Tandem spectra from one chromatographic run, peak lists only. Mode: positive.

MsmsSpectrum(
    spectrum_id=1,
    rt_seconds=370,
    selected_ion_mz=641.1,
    data=[(549.1,999),(623.2,781),(563.2,438),(581.3,319),(507.2,287),(535.0,112),(260.3,106),(205.1,101),(531.0,100),(373.2,96),(553.0,96),(326.3,88),(189.1,85),(566.6,84),(411.1,82),(415.3,72),(383.1,71),(235.0,69),(467.0,66),(377.1,62),(361.4,62),(322.9,61),(352.7,61),(285.0,59),(399.0,59),(206.9,59),(186.8,59),(387.0,58),(479.0,57),(195.0,55),(548.2,53),(251.0,53),(320.9,50),(221.0,50),(546.3,49),(379.0,46)]
)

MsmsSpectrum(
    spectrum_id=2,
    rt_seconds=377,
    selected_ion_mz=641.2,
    data=[(549.1,999),(563.1,671),(623.1,660),(581.1,257),(220.8,201),(401.0,137),(483.0,102),(287.0,99),(399.1,85),(441.2,84),(414.9,78),(545.2,75),(371.0,75),(367.0,74),(417.0,72),(564.8,68),(383.3,67),(326.4,66),(457.1,61),(359.1,61),(344.8,60),(507.5,59),(465.1,56),(479.1,56),(288.9,51),(342.9,51),(489.4,50),(249.3,49),(191.2,45),(540.7,43),(506.6,42),(461.1,42),(315.0,42),(470.9,41),(346.9,41),(232.8,40)]
)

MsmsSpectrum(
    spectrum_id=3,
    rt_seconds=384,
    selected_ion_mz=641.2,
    data=[(549.1,999),(623.1,596),(563.2,389),(581.2,281),(545.4,163),(272.9,125),(355.1,118),(206.8,116),(221.0,97),(312.9,86),(287.0,85),(278.9,83),(377.0,76),(358.8,70),(236.9,69),(364.0,65),(531.1,63),(235.0,62),(319.0,59),(283.0,58),(455.8,55),(303.1,54),(341.1,53),(471.2,52),(466.9,51),(382.7,51),(332.7,49),(379.1,48),(519.2,46),(263.0,45),(482.9,45),(465.3,43),(429.0,43),(415.1,43),(347.0,43),(452.8,42)]
)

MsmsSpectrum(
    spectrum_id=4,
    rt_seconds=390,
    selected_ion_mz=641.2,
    data=[(623.2,999),(549.1,921),(563.2,708),(581.3,342),(401.1,187),(585.3,187),(303.0,154),(567.3,145),(443.0,137),(262.9,135),(287.1,120),(497.2,113),(221.0,112),(377.1,112),(216.8,110),(489.0,107),(545.2,100),(207.0,100),(274.9,100),(483.0,82),(323.0,79),(507.1,75),(290.8,74),(431.1,74),(365.0,70),(487.5,67),(259.1,66),(393.3,63),(417.0,62),(363.8,62),(279.2,61),(288.3,61),(355.0,59),(389.1,59),(255.0,58),(461.2,57)]
)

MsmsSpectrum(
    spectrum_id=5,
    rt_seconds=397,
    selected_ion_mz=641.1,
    data=[(623.1,999),(549.1,618),(563.1,456),(581.1,217),(286.7,165),(585.0,123),(355.2,117),(234.8,112),(221.1,112),(507.1,109),(369.0,94),(545.0,86),(395.1,84),(363.7,78),(377.0,70),(524.9,70),(482.9,61),(442.8,58),(344.8,58),(312.1,57),(468.7,54),(466.9,52),(440.8,52),(310.7,49),(343.1,49),(291.2,47),(531.1,47),(351.0,46),(237.0,44),(248.9,43),(423.2,43),(323.0,43),(352.9,42),(280.9,41),(325.0,41)]
)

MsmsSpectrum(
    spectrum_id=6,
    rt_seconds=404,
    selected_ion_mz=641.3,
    data=[(549.1,999),(623.2,775),(563.1,354),(581.2,240),(221.0,181),(545.3,152),(322.9,114),(383.0,109),(443.0,107),(585.2,103),(395.2,100),(325.0,96),(457.1,92),(505.1,90),(359.2,78),(207.2,76),(497.2,75),(275.9,69),(507.1,65),(531.0,65),(363.0,64),(303.0,63),(525.1,63),(483.2,62),(343.0,62),(605.2,62),(271.0,62),(401.1,61),(321.0,60),(259.0,56),(286.9,56),(193.1,56),(276.9,53),(535.2,52),(263.4,50),(377.0,50)]
)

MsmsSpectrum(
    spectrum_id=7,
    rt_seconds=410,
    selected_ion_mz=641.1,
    data=[(549.1,999),(623.2,936),(563.2,799),(581.1,219),(377.0,207),(405.1,159),(483.0,159),(221.0,149),(457.1,137),(523.2,112),(507.2,110),(202.8,107),(373.0,102),(355.0,100),(359.3,99),(361.2,97),(465.1,91),(207.0,91),(209.0,89),(320.7,85),(287.0,81),(234.1,78),(393.0,78),(416.8,78),(371.0,77),(595.0,75),(274.9,67),(317.1,67),(534.8,66),(461.1,65),(545.4,61),(467.3,61),(273.0,59),(365.0,59),(380.9,58),(521.2,58)]
)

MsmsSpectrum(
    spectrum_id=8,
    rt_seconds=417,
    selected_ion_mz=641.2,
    data=[(549.1,999),(623.2,822),(563.1,646),(581.3,305),(377.1,253),(545.1,240),(585.0,144),(359.1,140),(220.7,135),(364.0,123),(401.2,114),(641.1,110),(415.0,107),(373.1,104),(479.1,93),(433.1,93),(261.0,87),(379.0,86),(306.9,82),(507.1,82),(525.0,77),(483.1,77),(207.1,77),(535.3,75),(427.1,71),(417.2,69),(265.2,67),(237.1,64),(235.1,60),(284.9,60),(283.2,60),(497.2,58),(262.9,58),(211.0,57),(202.9,56),(361.1,56)]
)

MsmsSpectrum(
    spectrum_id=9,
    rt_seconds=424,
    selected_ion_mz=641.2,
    data=[(549.1,999),(623.1,622),(581.1,314),(563.2,301),(220.9,151),(258.8,125),(317.1,124),(641.2,118),(343.0,117),(372.9,117),(236.9,105),(359.1,97),(299.0,89),(377.1,88),(585.1,87),(524.8,87),(355.1,85),(257.0,85),(545.2,80),(604.9,77),(207.0,70),(429.3,68),(456.7,63),(265.0,63),(277.0,62),(292.9,60),(433.1,60),(347.2,59),(567.1,52),(315.0,52),(497.3,52),(388.9,50),(444.9,49),(483.0,49),(247.1,48),(507.1,45)]
)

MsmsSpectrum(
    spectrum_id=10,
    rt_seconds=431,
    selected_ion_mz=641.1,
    data=[(549.1,999),(623.2,831),(581.1,402),(563.0,311),(220.9,194),(377.1,149),(355.3,111),(236.9,111),(457.2,111),(545.2,105),(525.1,103),(489.6,96),(461.0,95),(210.8,89),(263.0,87),(269.0,87),(321.1,83),(225.0,81),(275.0,80),(363.2,80),(317.0,78),(208.9,77),(483.1,72),(507.1,72),(235.0,68),(443.2,64),(451.1,62),(276.8,58),(441.1,56),(323.1,56),(438.9,56),(466.9,53),(223.0,49),(289.1,49),(313.1,46),(535.2,46)]
)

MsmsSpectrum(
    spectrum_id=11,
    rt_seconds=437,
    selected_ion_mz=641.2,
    data=[(549.1,999),(623.2,634),(581.2,393),(563.2,392),(461.1,164),(525.1,148),(220.9,138),(377.0,126),(507.2,125),(364.0,115),(323.0,101),(483.2,92),(385.3,86),(210.9,84),(505.0,80),(522.8,80),(359.1,72),(605.4,70),(236.9,70),(399.2,69),(342.9,65),(412.4,64),(320.9,64),(545.4,63),(531.2,63),(285.0,61),(433.1,60),(641.2,58),(346.9,57),(303.1,56),(383.2,55),(471.3,54),(289.1,52),(219.3,52),(410.9,51),(386.9,51)]
)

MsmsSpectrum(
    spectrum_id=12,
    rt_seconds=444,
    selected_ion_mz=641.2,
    data=[(549.1,999),(623.2,949),(563.2,509),(377.0,231),(581.1,192),(585.3,174),(320.8,145),(220.9,124),(401.2,112),(507.2,100),(441.1,94),(641.3,77),(535.1,77),(525.0,75),(381.0,73),(425.2,71),(364.1,69),(354.9,66),(261.0,65),(379.1,65),(233.1,63),(373.2,63),(291.3,61),(387.2,59),(330.7,57),(483.1,56),(259.0,54),(496.6,54),(260.3,54),(431.1,52),(218.7,51),(530.9,50),(277.0,49),(293.0,49),(545.3,47),(343.0,45)]
)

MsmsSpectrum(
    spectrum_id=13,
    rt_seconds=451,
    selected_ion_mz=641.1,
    data=[(623.2,999),(549.1,964),(563.2,387),(377.0,239),(581.2,224),(207.0,182),(263.0,142),(354.9,126),(535.1,112),(315.2,111),(507.2,94),(478.8,93),(322.9,86),(359.0,80),(465.1,80),(441.0,77),(461.2,71),(371.0,61),(405.4,61),(286.1,59),(299.0,57),(463.1,55),(276.9,55),(464.2,54),(247.0,54),(281.1,53),(327.0,52),(401.1,50),(223.0,50),(251.0,50),(343.0,48),(348.8,48),(208.8,48),(261.1,48),(361.2,48),(289.0,47)]
)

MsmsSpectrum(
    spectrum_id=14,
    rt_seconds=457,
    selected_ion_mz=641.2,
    data=[(623.2,999),(549.1,982),(563.1,634),(581.2,381),(323.1,203),(433.0,181),(220.9,181),(507.2,177),(461.2,151),(407.0,134),(525.1,129),(203.0,128),(303.1,119),(377.0,108),(478.1,102),(483.2,102),(341.0,98),(471.4,91),(401.1,88),(359.2,87),(455.1,87),(331.2,85),(235.0,85),(247.1,84),(222.9,83),(310.8,82),(364.8,82),(334.9,79),(462.9,77),(317.1,77),(252.4,75),(232.9,72),(273.1,71),(605.4,70),(355.2,70),(391.2,70)]
)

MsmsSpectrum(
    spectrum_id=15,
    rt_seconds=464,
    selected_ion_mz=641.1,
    data=[(623.2,999),(549.1,740),(563.1,550),(507.1,167),(581.1,153),(399.1,133),(220.9,125),(342.9,124),(363.1,99),(322.8,82),(373.1,80),(376.9,77),(383.0,77),(479.3,72),(312.9,71),(287.0,68),(467.0,68),(453.2,60),(432.8,60),(525.0,59),(290.9,59),(272.2,58),(262.8,58),(545.2,55),(469.2,52),(357.1,52),(400.9,51),(339.0,51),(428.2,50),(481.6,50),(351.0,47),(381.1,47),(483.0,46),(206.9,44),(223.1,43),(264.9,43)]
)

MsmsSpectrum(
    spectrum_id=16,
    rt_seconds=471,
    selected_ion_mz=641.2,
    data=[(549.1,999),(623.1,590),(563.1,493),(581.2,220),(364.0,117),(383.2,109),(355.2,99),(235.1,99),(545.0,93),(530.6,93),(359.1,79),(371.1,78),(258.9,78),(288.9,75),(377.0,70),(241.0,69),(507.2,69),(523.0,68),(525.3,66),(605.0,65),(251.2,61),(284.8,59),(623.8,57),(305.1,54),(535.3,53),(291.0,53),(400.9,52),(520.3,51),(394.3,50),(224.9,50),(469.1,50),(208.9,49),(463.3,49),(261.0,48),(441.0,47),(483.0,46)]
)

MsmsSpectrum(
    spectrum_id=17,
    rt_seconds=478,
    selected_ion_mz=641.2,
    data=[(549.1,999),(623.1,958),(563.2,480),(581.1,287),(220.9,163),(343.1,143),(483.2,142),(525.0,141),(531.1,138),(506.9,113),(347.0,95),(247.1,93),(274.8,93),(373.0,89),(361.0,79),(305.0,77),(375.1,74),(390.9,73),(367.0,72),(377.1,69),(430.9,68),(461.0,68),(364.0,68),(273.1,67),(457.2,66),(585.1,66),(207.1,66),(351.8,62),(225.1,62),(249.0,62),(399.3,61),(259.1,61),(535.1,60),(268.9,57),(298.9,56),(233.0,56)]
)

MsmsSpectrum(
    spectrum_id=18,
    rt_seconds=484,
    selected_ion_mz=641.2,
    data=[(623.1,999),(549.1,805),(563.1,379),(581.2,320),(220.9,176),(507.2,132),(377.2,121),(441.1,111),(433.2,102),(524.9,90),(497.0,80),(482.9,78),(209.0,78),(545.1,76),(373.1,75),(407.0,70),(237.1,69),(400.8,64),(425.2,64),(470.9,63),(272.9,62),(405.0,59),(274.9,58),(363.2,57),(423.2,56),(234.5,53),(313.0,53),(317.1,52),(289.1,48),(346.8,47),(386.7,46),(353.2,46),(239.0,45),(415.0,45),(248.9,43),(271.2,43)]
)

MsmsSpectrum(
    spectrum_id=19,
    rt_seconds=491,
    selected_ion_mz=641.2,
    data=[(623.1,999),(549.1,833),(563.2,649),(581.2,477),(483.0,180),(321.0,147),(385.1,135),(531.0,133),(359.1,130),(401.1,118),(525.1,112),(461.1,109),(354.9,109),(275.2,107),(223.0,104),(220.8,103),(377.2,98),(237.1,90),(440.5,77),(507.2,73),(383.1,73),(467.0,69),(287.2,68),(316.9,67),(303.0,67),(567.2,65),(471.4,65),(433.2,63),(270.3,63),(365.2,62),(407.0,62),(289.1,59),(372.9,59),(224.9,59),(380.9,58),(337.1,55)]
)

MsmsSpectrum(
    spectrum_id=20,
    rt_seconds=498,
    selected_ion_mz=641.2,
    data=[(549.1,999),(623.1,861),(563.2,484),(581.2,369),(221.0,234),(401.2,161),(525.1,124),(235.1,102),(305.2,98),(322.9,94),(383.2,94),(315.1,86),(359.0,84),(377.0,84),(483.2,83),(233.1,81),(340.9,75),(403.2,73),(372.8,71),(237.0,70),(343.0,68),(562.6,67),(415.0,64),(255.0,62),(271.1,60),(507.2,59),(208.9,57),(247.1,57),(266.9,56),(224.9,55),(321.0,53),(497.1,53),(274.9,52),(263.0,52),(284.9,49),(243.1,48)]
)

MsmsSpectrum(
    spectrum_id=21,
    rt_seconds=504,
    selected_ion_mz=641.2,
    data=[(549.1,999),(623.1,977),(563.1,416),(581.2,407),(545.0,190),(221.0,183),(377.2,156),(539.4,148),(441.1,139),(329.1,115),(343.1,96),(525.2,91),(320.9,87),(234.9,86),(344.8,85),(327.2,84),(299.9,80),(251.0,78),(405.0,76),(391.0,72),(313.0,69),(260.9,69),(341.1,69),(433.2,67),(248.9,67),(358.9,66),(423.0,65),(457.0,65),(246.7,63),(557.3,62),(381.0,61),(355.1,61),(467.0,60),(303.1,60),(369.2,56),(346.8,55)]
)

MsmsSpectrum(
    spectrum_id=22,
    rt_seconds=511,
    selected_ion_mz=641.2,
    data=[(549.1,999),(623.2,841),(563.2,389),(581.2,244),(535.1,145),(507.1,140),(343.0,127),(377.0,118),(274.9,113),(545.1,107),(220.8,103),(483.1,99),(355.0,92),(401.1,90),(460.9,87),(358.9,83),(341.2,80),(457.1,78),(247.0,67),(298.9,64),(372.9,63),(383.0,60),(236.8,59),(605.3,55),(315.0,54),(248.9,52),(209.0,51),(399.2,51),(289.1,49),(489.0,47),(585.2,47),(433.1,47),(441.0,45),(215.0,45),(467.2,45),(285.0,45)]
)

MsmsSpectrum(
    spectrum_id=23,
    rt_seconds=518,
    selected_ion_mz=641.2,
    data=[(549.1,999),(623.2,817),(563.2,398),(581.1,232),(401.2,184),(545.1,153),(377.0,119),(235.1,118),(221.0,111),(461.0,108),(506.9,104),(383.1,92),(483.1,90),(351.1,87),(364.3,86),(256.9,85),(323.2,84),(343.0,82),(285.1,82),(277.1,72),(361.0,72),(344.9,65),(641.2,63),(237.0,57),(525.1,57),(289.1,51),(605.2,50),(471.1,50),(585.1,48),(250.9,48),(302.2,48),(489.1,48),(355.1,47),(359.1,46),(527.2,46),(267.0,46)]
)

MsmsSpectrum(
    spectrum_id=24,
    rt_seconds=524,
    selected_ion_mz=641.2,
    data=[(623.1,999),(549.0,972),(563.1,545),(581.3,408),(545.1,183),(383.2,130),(206.9,123),(483.2,117),(364.0,115),(391.0,107),(321.0,92),(585.0,91),(415.2,91),(377.1,89),(373.1,79),(401.0,77),(299.2,67),(205.2,67),(525.1,67),(223.0,65),(247.1,64),(489.2,64),(517.1,63),(359.0,62),(467.0,62),(220.8,60),(300.6,60),(251.1,59),(329.2,58),(453.0,58),(523.4,57),(249.0,56),(605.0,55),(370.9,55),(180.9,54),(417.0,50)]
)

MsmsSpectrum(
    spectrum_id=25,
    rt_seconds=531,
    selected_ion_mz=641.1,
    data=[(623.1,999),(549.1,555),(581.2,443),(563.2,370),(220.7,154),(605.2,145),(461.0,132),(343.0,118),(507.1,99),(431.2,88),(250.9,81),(545.1,79),(376.8,72),(315.2,71),(289.2,70),(531.2,68),(535.1,65),(302.8,65),(319.0,61),(443.2,60),(287.0,56),(236.9,55),(542.1,54),(260.9,54),(373.1,54),(299.0,54),(194.8,51),(323.0,51),(291.2,47),(215.3,43),(407.2,43),(389.1,41),(277.0,41),(378.2,41),(378.9,41),(523.2,41)]
)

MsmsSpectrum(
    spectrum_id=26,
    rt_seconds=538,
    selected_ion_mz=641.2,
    data=[(549.2,999),(623.2,749),(563.2,502),(581.2,419),(315.0,155),(545.2,153),(400.9,153),(364.0,139),(341.0,123),(207.2,105),(377.0,97),(220.8,93),(342.9,92),(467.1,92),(507.2,85),(299.1,84),(483.1,82),(365.1,79),(355.0,76),(373.0,76),(275.1,71),(317.0,69),(538.7,67),(433.0,62),(223.1,60),(224.8,59),(303.1,58),(525.0,57),(289.1,56),(391.1,55),(360.8,52),(522.4,51),(251.0,51),(382.9,50),(290.9,50),(349.4,47)]
)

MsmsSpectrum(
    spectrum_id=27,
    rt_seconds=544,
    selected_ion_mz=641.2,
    data=[(623.2,999),(549.1,943),(563.1,300),(581.2,244),(377.0,226),(545.1,181),(507.1,134),(401.1,109),(307.0,97),(287.2,93),(641.3,93),(359.0,89),(548.5,83),(209.1,81),(461.0,80),(299.1,80),(605.2,64),(277.0,64),(329.0,63),(391.0,63),(221.0,61),(535.2,60),(370.8,58),(324.8,58),(479.0,57),(411.0,57),(236.9,54),(272.9,54),(317.0,52),(483.1,51),(279.2,51),(284.4,51),(361.3,50),(342.8,50),(383.0,49),(341.0,49)]
)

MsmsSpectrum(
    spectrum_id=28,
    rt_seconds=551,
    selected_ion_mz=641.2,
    data=[(549.1,999),(623.1,879),(563.2,369),(581.3,184),(220.9,135),(545.2,128),(401.0,105),(377.2,97),(505.2,95),(500.1,89),(391.3,83),(378.8,80),(605.1,75),(507.2,74),(443.1,67),(286.6,66),(468.9,65),(471.0,63),(525.0,63),(262.9,62),(497.0,60),(343.2,60),(235.2,57),(322.9,55),(311.0,54),(364.0,53),(487.1,52),(456.7,51),(299.0,50),(373.0,48),(483.1,47),(249.0,46),(301.1,46),(358.9,44),(284.9,43),(297.1,42)]
)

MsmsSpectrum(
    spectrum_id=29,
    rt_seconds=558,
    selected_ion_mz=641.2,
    data=[(549.1,999),(623.2,777),(563.1,532),(581.2,237),(220.9,218),(483.0,158),(377.1,116),(364.1,97),(545.2,86),(507.1,84),(401.0,83),(497.3,81),(359.0,75),(443.0,73),(343.0,72),(383.0,72),(641.3,71),(194.8,69),(209.0,69),(289.1,68),(275.0,67),(309.0,64),(390.6,63),(302.9,60),(535.1,58),(360.4,57),(461.0,55),(585.2,54),(354.9,53),(315.1,52),(415.1,50),(324.7,50),(290.9,50),(506.2,50),(272.8,49),(433.1,49)]
)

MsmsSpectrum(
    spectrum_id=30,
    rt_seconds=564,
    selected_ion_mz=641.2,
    data=[(549.0,999),(623.2,735),(581.2,445),(563.1,405),(545.2,166),(377.1,128),(271.2,126),(441.1,126),(507.1,124),(209.0,100),(400.9,97),(220.9,93),(307.1,88),(483.1,88),(622.6,84),(461.1,79),(369.1,79),(260.9,78),(322.9,75),(237.0,75),(359.2,74),(289.0,72),(235.1,72),(373.0,71),(415.0,68),(379.1,66),(467.2,66),(287.0,64),(258.9,63),(364.1,61),(332.8,61),(471.0,61),(567.1,59),(433.0,57),(605.0,57),(383.1,56)]
)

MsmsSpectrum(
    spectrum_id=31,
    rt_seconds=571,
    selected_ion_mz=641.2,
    data=[(549.1,999),(623.3,744),(563.2,739),(581.1,324),(377.0,204),(622.6,144),(381.1,128),(483.0,119),(605.2,107),(415.1,100),(294.9,99),(507.3,87),(322.9,86),(207.1,86),(220.9,79),(401.1,77),(365.1,76),(274.9,76),(209.0,75),(225.1,71),(545.2,70),(525.0,69),(355.1,66),(347.1,65),(465.0,59),(288.9,58),(457.1,55),(453.1,53),(299.1,52),(259.0,51),(292.8,50),(587.4,49),(301.0,49),(383.2,47),(274.1,46),(244.1,46)]
)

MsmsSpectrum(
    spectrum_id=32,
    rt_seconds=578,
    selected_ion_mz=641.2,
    data=[(549.1,999),(623.2,899),(563.1,533),(249.1,246),(220.9,238),(507.1,234),(515.8,158),(545.3,149),(343.0,135),(581.1,129),(443.1,114),(483.0,114),(257.1,111),(459.2,110),(433.2,99),(357.1,98),(209.0,98),(461.1,97),(286.9,96),(401.1,94),(419.1,93),(525.1,92),(329.0,91),(429.4,86),(284.9,86),(237.0,84),(275.0,80),(505.2,72),(358.9,71),(479.0,70),(641.3,68),(531.1,68),(193.1,67),(317.2,67),(382.8,65),(585.2,64)]
)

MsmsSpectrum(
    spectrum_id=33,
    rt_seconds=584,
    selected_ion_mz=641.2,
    data=[(549.1,999),(623.2,897),(563.3,379),(581.2,253),(221.2,177),(400.9,160),(545.2,139),(372.9,126),(302.9,125),(525.0,111),(605.3,110),(280.9,110),(317.0,107),(277.2,105),(262.9,99),(460.9,98),(355.0,96),(237.0,94),(483.0,89),(387.5,85),(343.0,84),(197.2,84),(377.0,83),(507.0,82),(207.0,81),(359.0,78),(327.0,73),(421.2,68),(331.3,67),(322.9,66),(451.2,65),(288.9,64),(447.1,61),(320.9,61),(208.9,60),(580.6,57)]
)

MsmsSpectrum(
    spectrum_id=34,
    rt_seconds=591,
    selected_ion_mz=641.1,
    data=[(623.1,999),(549.1,902),(563.2,529),(581.1,406),(377.0,168),(221.0,152),(535.0,129),(359.2,97),(482.9,93),(545.3,85),(355.3,78),(641.3,75),(209.0,70),(328.9,63),(441.1,63),(275.0,62),(342.9,60),(401.0,59),(340.6,58),(224.9,57),(388.9,57),(523.1,55),(335.0,55),(312.8,54),(373.2,54),(505.2,53),(507.2,52),(471.2,52),(547.2,50),(202.8,49),(323.1,47),(399.2,46),(351.0,46),(387.5,46),(345.1,46),(192.8,46)]
)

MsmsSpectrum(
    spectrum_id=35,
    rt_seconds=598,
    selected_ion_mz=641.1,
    data=[(623.2,999),(549.1,824),(563.2,601),(581.2,384),(377.0,222),(221.0,148),(505.1,146),(535.1,102),(401.3,101),(507.2,101),(359.0,98),(415.1,98),(355.0,94),(207.0,85),(545.3,81),(465.2,76),(489.0,75),(365.0,73),(259.0,72),(232.9,72),(385.1,70),(343.1,68),(249.0,66),(443.3,65),(483.0,65),(307.0,65),(220.3,65),(317.0,63),(404.8,61),(523.2,60),(524.9,56),(303.0,54),(530.5,51),(432.7,49),(388.8,47),(234.9,47)]
)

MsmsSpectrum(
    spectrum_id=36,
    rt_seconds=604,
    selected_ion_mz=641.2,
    data=[(549.1,999),(623.2,910),(563.2,501),(581.2,321),(506.9,182),(525.1,153),(401.1,138),(304.8,136),(483.0,132),(220.9,131),(545.2,113),(377.1,105),(531.2,97),(302.9,89),(479.2,85),(379.2,84),(363.7,75),(534.2,73),(238.9,72),(329.0,72),(512.8,67),(523.2,67),(567.2,67),(275.0,67),(276.9,66),(216.9,65),(445.2,64),(287.1,63),(313.0,62),(467.1,62),(415.0,59),(223.0,59),(381.1,58),(269.0,57),(439.0,56),(433.1,55)]
)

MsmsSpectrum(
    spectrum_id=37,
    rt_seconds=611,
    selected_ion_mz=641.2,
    data=[(623.2,999),(549.2,605),(563.1,479),(581.1,230),(315.1,159),(545.2,129),(343.1,122),(377.1,119),(525.1,112),(483.1,111),(507.1,97),(329.0,96),(298.7,92),(220.9,84),(275.0,83),(470.2,82),(249.0,74),(273.1,70),(401.1,66),(261.2,65),(431.2,64),(395.3,63),(324.7,62),(383.1,61),(467.1,60),(373.0,59),(223.0,59),(341.1,58),(320.9,57),(317.1,56),(463.3,55),(359.1,55),(285.0,55),(460.9,54),(585.1,54),(399.2,52)]
)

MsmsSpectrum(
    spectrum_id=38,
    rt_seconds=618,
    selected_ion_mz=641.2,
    data=[(549.1,999),(623.1,678),(581.1,421),(563.2,375),(401.0,133),(545.2,114),(377.2,112),(562.6,109),(331.2,103),(535.1,97),(321.0,77),(247.0,73),(207.0,71),(342.9,69),(291.2,68),(442.8,67),(367.0,66),(237.0,63),(507.1,61),(505.0,59),(272.8,59),(355.0,56),(497.3,48),(285.1,48),(323.0,47),(432.8,47),(193.2,46),(359.0,46),(489.4,46),(390.9,44),(531.2,44),(295.0,42),(457.1,42),(461.1,41),(353.2,40),(195.2,40)]
)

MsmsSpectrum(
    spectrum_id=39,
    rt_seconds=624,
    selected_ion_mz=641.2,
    data=[(549.1,999),(623.2,831),(563.2,510),(581.1,217),(525.0,159),(535.0,123),(483.0,112),(545.1,90),(209.2,85),(461.1,83),(372.9,82),(272.9,76),(340.9,75),(277.0,74),(585.1,72),(457.0,70),(221.1,68),(470.9,67),(507.2,67),(433.0,66),(429.0,63),(531.2,62),(354.9,62),(413.0,59),(425.2,59),(377.1,59),(297.0,58),(343.1,57),(401.1,57),(284.9,56),(605.0,54),(262.9,51),(612.4,50),(641.0,49),(293.0,48),(383.2,46)]
)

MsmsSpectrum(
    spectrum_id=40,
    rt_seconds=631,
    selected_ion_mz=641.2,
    data=[(549.1,999),(623.1,901),(563.1,442),(581.2,407),(545.2,238),(221.0,219),(343.0,152),(377.0,96),(463.2,95),(497.1,92),(355.0,91),(364.0,91),(286.9,89),(401.1,88),(461.1,87),(483.0,86),(197.0,83),(310.3,81),(373.1,79),(259.1,79),(341.1,76),(585.1,70),(359.2,69),(440.9,68),(236.9,67),(471.1,65),(302.9,64),(299.2,62),(323.1,62),(275.1,61),(225.0,59),(535.1,57),(289.0,56),(525.2,55),(244.9,54),(478.8,53)]
)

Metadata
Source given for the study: six distinct collections of cyanobacteria
MS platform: LCQ Classic
Preparation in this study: Cyanobacterial extracts fractionated into nine fractions by polarity; LC-MS/MS on an LCQ Classic.
Fraction: F
Title: Molecular networking as a dereplication strategy-Figure 3
Repository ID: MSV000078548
